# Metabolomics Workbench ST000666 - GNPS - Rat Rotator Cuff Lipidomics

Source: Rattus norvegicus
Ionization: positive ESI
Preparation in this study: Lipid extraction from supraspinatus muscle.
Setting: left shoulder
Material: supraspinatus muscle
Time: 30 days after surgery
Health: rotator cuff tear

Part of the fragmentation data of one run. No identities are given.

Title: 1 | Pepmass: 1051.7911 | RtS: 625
ProductMz   height (%)
941.8258    100
195.0357    26
1051.7841   12
//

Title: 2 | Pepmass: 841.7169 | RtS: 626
ProductMz   height (%)
563.5023    100
836.7679    72
577.5188    71
537.4883    60
841.7278    44
551.5007    18
549.4850    13
565.5209    12
591.5349    6
535.4669    5
239.2364    2
//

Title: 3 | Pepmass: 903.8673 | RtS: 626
ProductMz   height (%)
604.5320    100
605.5400    93
603.5257    83
602.5169    75
606.5444    74
601.5113    69
886.7841    65
898.7860    27
600.5057    26
599.5021    14
629.5404    9
630.5441    8
577.5157    8
607.5563    8
868.7744    7
885.7781    6
579.5255    6
608.5564    6
900.9482    5
578.5178    5
881.7526    5
628.5361    4
59.0634     4
625.5193    4
263.2361    3
580.5274    3
553.5064    3
264.2403    2
//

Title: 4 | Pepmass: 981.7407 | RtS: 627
ProductMz   height (%)
905.7557    100
923.7512    41
603.5288    6
601.5176    4
599.5015    3
625.5144    2
623.4996    2
921.7109    2
//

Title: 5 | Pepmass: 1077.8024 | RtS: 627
ProductMz   height (%)
981.7831    100
195.0358    33
1077.8015   21
905.7567    6
923.7845    2
//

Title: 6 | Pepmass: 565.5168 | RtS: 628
ProductMz   height (%)
565.5180    100
563.5037    66
371.0539    57
195.0354    15
329.0072    6
310.9970    2
268.9494    1
//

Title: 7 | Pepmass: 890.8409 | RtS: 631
ProductMz   height (%)
577.5177    100
603.5323    73
575.5020    11
591.5265    11
593.5402    9
590.5203    8
592.5367    8
602.5206    7
605.5438    7
265.2523    6
579.5275    6
589.5137    4
873.7795    3
617.5443    3
239.2378    3
339.2884    3
247.2414    3
313.2735    2
//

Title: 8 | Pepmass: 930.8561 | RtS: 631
ProductMz   height (%)
919.7852    100
914.8133    15
617.5506    11
615.5323    5
601.5157    4
897.7988    4
599.5043    4
607.5518    3
627.5272    3
608.5611    3
913.7924    3
631.5526    2
//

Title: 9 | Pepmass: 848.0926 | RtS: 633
ProductMz   height (%)
551.5032    100
577.5209    24
833.7593    19
561.5257    7
833.8010    5
239.2420    3
549.4921    3
833.5894    2
//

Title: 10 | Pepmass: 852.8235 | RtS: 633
ProductMz   height (%)
579.5259    100
578.5226    87
552.5068    41
553.5098    40
551.5020    27
577.5201    27
550.4919    6
581.5409    4
580.5383    3
607.5555    2
850.0954    2
//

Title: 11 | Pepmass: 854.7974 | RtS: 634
ProductMz   height (%)
579.5259    100
578.5222    82
852.7918    75
553.5104    44
552.5074    42
854.7987    31
577.5179    25
551.4995    18
580.5311    11
581.5330    9
550.4893    6
554.5120    3
607.5569    3
555.5159    2
240.2406    2
//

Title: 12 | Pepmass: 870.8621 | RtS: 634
ProductMz   height (%)
855.7427    100
870.8644    17
852.7855    4
579.5259    4
264.2703    3
578.5206    3
599.5016    3
614.6279    3
577.5208    3
854.7940    2
//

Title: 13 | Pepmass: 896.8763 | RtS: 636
ProductMz   height (%)
896.8746    100
579.5322    58
599.5009    24
369.3506    18
262.2519    11
264.2676    10
614.6205    10
612.6055    9
879.7415    8
575.5040    6
623.4984    4
690.6152    3
597.4910    3
551.5022    3
601.5201    2
690.5709    2
893.9307    1
549.5233    1
625.5129    1
//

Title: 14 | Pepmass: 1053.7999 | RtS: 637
ProductMz   height (%)
1004.8589   100
195.0350    72
1053.7988   56
943.8432    32
987.8344    10
707.5960    7
683.5942    6
657.5803    6
705.5828    4
649.5175    4
655.5613    3
629.5560    2
//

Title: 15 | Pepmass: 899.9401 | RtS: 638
ProductMz   height (%)
885.7921    100
601.5186    38
602.5213    32
600.5051    20
882.7629    12
599.5023    10
603.5323    8
867.7794    8
538.5262    6
605.5500    4
626.5221    4
545.4927    4
868.7800    4
578.5239    4
612.5428    3
617.5463    3
577.5181    3
527.4819    3
537.5231    3
629.5477    3
881.7905    2
604.5404    2
//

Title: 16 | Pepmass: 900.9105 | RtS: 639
ProductMz   height (%)
601.5186    100
603.5341    70
599.5039    23
883.7742    23
579.5342    16
602.5238    9
627.5341    8
600.5067    5
882.7684    3
885.7863    3
897.9529    3
865.7640    2
605.5493    2
577.5171    2
263.2381    2
//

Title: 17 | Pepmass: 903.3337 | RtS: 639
ProductMz   height (%)
603.5320    100
601.5169    97
605.5472    88
885.7915    23
629.5499    15
575.5034    8
607.5649    6
579.5349    6
263.2377    5
867.7812    4
265.2528    4
577.5190    4
899.9613    4
341.3055    4
604.5441    3
339.2900    3
602.5270    3
//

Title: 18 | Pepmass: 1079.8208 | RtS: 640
ProductMz   height (%)
969.8622    100
195.0356    88
1028.8633   62
1079.8174   57
1028.7456   11
603.5311    7
683.5986    5
921.7861    5
1011.8492   3
870.7639    3
601.5103    3
603.5540    2
605.5358    2
//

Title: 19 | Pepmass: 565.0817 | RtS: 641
ProductMz   height (%)
563.5367    100
371.0534    87
195.0352    23
537.5211    19
329.0054    12
310.9957    5
565.0811    5
353.0424    3
268.9481    2
//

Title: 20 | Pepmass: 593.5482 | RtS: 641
ProductMz   height (%)
593.5485    100
371.0542    15
563.5379    12
195.0356    5
329.0063    3
537.5223    2
564.5414    1
310.9984    1
353.0417    1
565.0883    1
268.9496    1
//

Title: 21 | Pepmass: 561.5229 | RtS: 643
ProductMz   height (%)
561.5214    100
369.3531    24
445.3673    18
427.3546    3
307.2972    3
71.0874     2
417.3770    2
57.0734     2
85.1033     2
359.0323    1
259.2426    1
165.0908    1
233.2308    1
399.3620    1
289.2911    1
385.3517    1
57.0366     1
403.3537    1
417.3575    1
243.2105    1
189.1270    1
219.2115    1
193.0909    1
369.2869    1
215.1830    1
313.2787    1
263.2004    1
99.1149     1
//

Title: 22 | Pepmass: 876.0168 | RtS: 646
ProductMz   height (%)
563.5382    100
587.5386    89
860.8005    88
602.5211    87
578.5197    82
576.5053    73
601.5187    61
575.5016    55
843.7768    52
589.5509    46
577.5186    42
551.5041    39
561.5236    36
653.5471    29
858.7679    25
603.5285    10
537.5236    9
565.5541    6
263.2382    6
561.4922    5
573.4860    5
561.7847    5
604.5286    5
840.7579    4
604.5477    4
860.5640    4
264.2416    4
574.4847    3
//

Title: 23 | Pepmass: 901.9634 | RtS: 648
ProductMz   height (%)
887.8060    100
602.5212    64
603.5335    47
604.5359    45
601.5173    32
605.5498    25
884.7784    15
600.5057    10
607.5648    7
599.5031    6
869.7946    4
590.5597    3
628.5381    3
870.8002    3
538.5270    3
898.9503    2
//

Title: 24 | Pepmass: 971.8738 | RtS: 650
ProductMz   height (%)
971.8737    100
659.5966    14
657.5816    12
601.5184    9
629.5501    6
59.0639     6
683.5941    3
956.8646    3
575.5010    3
603.5347    3
939.8395    2
631.5679    2
655.5662    2
685.6115    2
573.4855    1
968.7955    1
599.5023    1
//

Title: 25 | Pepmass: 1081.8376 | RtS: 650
ProductMz   height (%)
971.8748    100
195.0360    40
1081.8335   38
971.7955    7
//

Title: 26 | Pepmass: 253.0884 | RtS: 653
ProductMz   height (%)
195.0360    100
116.9686    42
59.0639     42
253.0899    8
134.9781    4
152.9892    3
88.9376     3
//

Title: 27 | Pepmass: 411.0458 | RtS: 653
ProductMz   height (%)
217.0181    100
195.0360    38
411.0450    15
253.0894    3
//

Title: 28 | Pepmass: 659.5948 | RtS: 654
ProductMz   height (%)
619.5649    100
659.5963    40
537.5223    37
//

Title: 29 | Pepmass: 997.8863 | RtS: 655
ProductMz   height (%)
961.8186    100
965.8453    88
997.8860    85
912.8068    17
965.7592    5
59.0635     4
923.8025    4
948.8396    2
618.5889    2
//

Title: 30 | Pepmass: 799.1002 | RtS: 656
ProductMz   height (%)
589.5540    100
411.0453    24
217.0172    15
565.5526    10
605.0732    9
799.1059    3
//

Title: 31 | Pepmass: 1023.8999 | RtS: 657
ProductMz   height (%)
1008.8926   100
938.8199    21
1023.9020   17
991.8637    16
687.6268    12
625.5150    9
711.6276    9
661.6130    9
959.8892    7
735.6255    6
659.5989    5
713.6434    5
709.6097    4
597.4875    4
685.6113    3
660.6002    3
707.5968    2
632.5646    2
604.5368    2
//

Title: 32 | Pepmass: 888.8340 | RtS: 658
ProductMz   height (%)
888.8270    100
591.5698    66
589.5520    44
369.3506    41
871.8105    17
601.5178    15
587.5385    10
561.5256    9
603.5283    8
615.5717    6
668.6330    4
565.5618    2
575.5103    2
593.5938    2
617.5792    2
668.6955    1
//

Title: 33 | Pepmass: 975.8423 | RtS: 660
ProductMz   height (%)
975.8417    100
970.8819    22
673.6120    12
599.5015    7
953.8523    3
59.0630     2
671.5947    1
675.6276    1
601.5207    1
695.5952    1
//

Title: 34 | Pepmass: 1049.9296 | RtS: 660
ProductMz   height (%)
975.8381    100
964.8398    31
1049.9218   18
970.8838    2
//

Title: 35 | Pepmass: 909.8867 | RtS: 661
ProductMz   height (%)
607.5570    100
608.5612    93
633.5803    82
606.5527    51
605.5518    47
609.5707    39
610.5751    29
636.5956    10
580.5314    10
579.5255    10
635.5848    9
578.5203    4
634.5844    3
906.9804    2
//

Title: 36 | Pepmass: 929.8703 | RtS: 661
ProductMz   height (%)
911.8057    100
629.5480    8
631.5639    5
627.5335    5
601.5200    4
630.5487    4
602.5250    2
//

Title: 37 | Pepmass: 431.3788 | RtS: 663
ProductMz   height (%)
237.0824    100
195.0348    72
431.3783    25
217.0172    21
116.9675    6
411.0456    4
166.0930    2
//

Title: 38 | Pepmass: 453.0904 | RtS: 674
ProductMz   height (%)
259.0650    100
217.0177    29
453.0934    20
//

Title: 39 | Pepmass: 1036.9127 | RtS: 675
ProductMz   height (%)
1036.9271   100
975.9034    19
715.6596    13
1019.8978   9
689.6436    5
737.6444    4
625.5183    4
651.5344    4
687.6301    3
739.6601    2
763.6602    1
287.2382    1
1033.6508   1
653.5477    1
735.6304    1
451.4139    1
313.2531    1
339.2898    1
676.6318    1
1001.8911   1
269.2265    1
//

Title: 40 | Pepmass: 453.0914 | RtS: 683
ProductMz   height (%)
259.0648    100
217.0178    38
453.0929    21
//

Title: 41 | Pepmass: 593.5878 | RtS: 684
ProductMz   height (%)
593.5861    100
259.0654    43
217.0185    11
453.0930    11
195.0352    5
393.0371    1
355.0746    1
591.7224    1
//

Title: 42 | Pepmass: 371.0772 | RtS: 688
ProductMz   height (%)
195.0360    100
329.0068    32
310.9970    15
116.9682    12
268.9497    11
353.0438    7
184.8554    5
259.0657    5
295.0025    3
355.0699    2
159.0141    2
//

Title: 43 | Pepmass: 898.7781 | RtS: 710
ProductMz   height (%)
898.7845    100
601.5173    37
599.5027    20
874.7821    12
881.7575    12
577.5186    5
575.5022    4
603.5333    2
625.5156    1
600.5051    1
863.7460    1
263.2369    1
895.9422    1
//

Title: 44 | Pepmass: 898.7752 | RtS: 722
ProductMz   height (%)
898.7849    100
601.5179    34
599.5030    20
881.7569    12
577.5181    2
603.5348    2
625.5177    1
600.5067    1
863.7489    1
//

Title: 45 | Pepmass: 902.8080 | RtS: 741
ProductMz   height (%)
902.8149    100
603.5327    42
601.5173    15
605.5468    15
885.7883    4
602.5215    4
604.5353    3
629.5494    2
575.5034    1
899.9590    1
//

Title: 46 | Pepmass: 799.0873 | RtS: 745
ProductMz   height (%)
411.0463    100
217.0174    58
605.0743    37
587.0557    10
781.0823    4
393.0353    3
//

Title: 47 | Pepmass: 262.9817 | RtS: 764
ProductMz   height (%)
262.9814    100
104.9928    29
203.1130    11
180.9780    8
161.0655    8
143.0548    6
162.0067    4
142.9757    3
220.9708    3
101.0086    3
198.9883    3
203.0356    3
180.0166    3
221.0879    3
101.9508    2
161.0302    2
203.0760    2
143.0186    2
179.0720    1
195.0356    1
160.9863    1
179.0406    1
221.0443    1
221.1344    1
246.0277    1
244.9325    1
179.9937    1
//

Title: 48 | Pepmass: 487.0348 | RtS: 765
ProductMz   height (%)
445.0225    100
427.0110    57
487.0330    36
269.0048    19
342.9181    16
250.9932    13
360.9278    12
232.9828    10
146.8727    9
324.9070    7
148.8885    5
287.0148    2
463.0319    2
426.9104    2
459.0377    2
//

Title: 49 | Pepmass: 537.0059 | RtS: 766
ProductMz   height (%)
238.9992    100
445.0221    51
455.0091    42
433.0280    39
427.0122    18
487.0286    12
537.0128    12
269.0042    10
343.0482    8
360.9297    8
342.9223    7
476.9589    5
487.0639    5
217.0167    5
250.9950    3
495.0140    3
459.0408    3
476.8314    3
372.9467    3
384.9694    2
287.0150    2
371.0543    2
477.0033    2
368.9492    2
454.9414    2
451.0082    2
485.0459    2
//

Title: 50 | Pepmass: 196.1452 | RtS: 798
ProductMz   height (%)
117.9712    100
116.9678    99
154.9766    35
88.9374     22
196.1436    11
131.9615    10
172.9871    9
154.0963    8
141.9563    7
69.9627     5
113.9501    5
134.9782    5
153.9920    5
89.9409     4
135.9817    4
114.9517    4
92.9318     3
152.9891    3
71.9410     3
112.0508    2
136.9292    2
//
